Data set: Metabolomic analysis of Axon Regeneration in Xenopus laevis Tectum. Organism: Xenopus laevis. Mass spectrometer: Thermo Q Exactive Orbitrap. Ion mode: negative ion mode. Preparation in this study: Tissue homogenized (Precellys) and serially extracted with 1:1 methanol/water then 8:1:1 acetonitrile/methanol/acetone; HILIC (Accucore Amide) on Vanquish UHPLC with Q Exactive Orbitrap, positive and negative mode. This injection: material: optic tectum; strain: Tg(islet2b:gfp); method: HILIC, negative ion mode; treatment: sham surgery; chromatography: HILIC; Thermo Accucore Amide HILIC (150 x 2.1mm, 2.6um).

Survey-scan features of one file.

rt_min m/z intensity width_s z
14.49 205.966 3.4e4 49 -
14.51 156.056 3.3e5 8 -
14.53 167.931 5.6e5 18 -
14.53 137.891 4.8e5 4 1
14.53 108.901 4.1e5 14 -
14.53 193.815 3.5e5 4 -
14.53 157.872 1.6e5 7 -
14.53 160.841 1.4e5 29 -
14.53 221.800 9.5e4 16 -
14.53 223.798 7.4e4 15 -
14.53 194.855 3.8e4 9 -
14.53 221.842 3.3e4 8 -
14.53 261.813 3.3e4 31 -
14.54 169.835 3.9e5 16 -
14.54 135.970 3.4e5 12 -
14.54 257.053 1.4e5 6 -
14.54 309.987 4.3e4 5 -
14.54 183.905 3.6e4 20 -
14.54 221.903 3.4e4 69 -
14.56 156.056 3.4e5 6 -
14.56 132.953 1.8e5 9 -
14.56 118.926 9.1e4 24 -
14.56 196.842 3.9e4 4 -
14.58 82.971 6.7e5 17 -
14.60 172.099 4.6e4 10 -
14.60 172.073 3.6e4 32 -
14.61 83.024 3.2e5 6 -
14.63 106.040 4.6e5 4 -
14.63 140.985 4.2e5 22 -
14.63 143.107 2.9e5 6 -
14.63 116.003 2.4e5 8 -
14.63 118.000 1.5e5 8 -
14.63 197.038 4.0e4 7 -
14.63 163.988 3.5e4 5 -
14.65 119.034 7.0e5 18 -
14.65 135.030 2.1e5 8 -
14.65 150.066 3.4e4 4 -
14.68 117.928 3.4e5 43 -
14.68 157.870 8.3e4 7 -
14.68 150.002 4.8e4 14 -
14.68 277.131 3.7e4 12 -
14.68 157.059 3.3e4 47 -
14.70 105.045 4.6e5 10 -
14.70 155.873 4.2e5 7 -
14.70 108.901 4.1e5 14 -
14.70 182.879 2.5e5 66 -
14.72 132.899 4.7e5 16 -
14.72 135.970 3.5e5 19 -
14.74 156.056 2.5e5 10 -
14.74 193.815 2.5e5 22 -
14.74 118.926 9.7e4 9 -
14.74 221.800 9.5e4 12 -
14.74 328.128 3.4e4 14 -
14.75 140.985 3.3e5 8 -
14.75 172.112 7.0e4 6 -
14.77 106.040 1.3e5 4 -
14.79 143.107 3.2e5 15 -
14.79 135.030 2.2e5 9 -
14.82 82.971 6.1e5 4 -
14.82 101.060 1.3e5 58 -
14.84 105.045 4.3e5 7 -
14.86 119.034 5.4e5 8 -
14.89 132.953 1.6e5 10 -
14.89 172.027 4.5e4 9 -
14.91 83.024 1.9e5 5 -
14.93 140.985 3.5e5 12 -
14.93 135.030 2.3e5 7 -
14.95 118.926 1.0e5 9 -
14.96 105.045 4.6e5 5 -
14.98 160.841 1.1e5 16 -
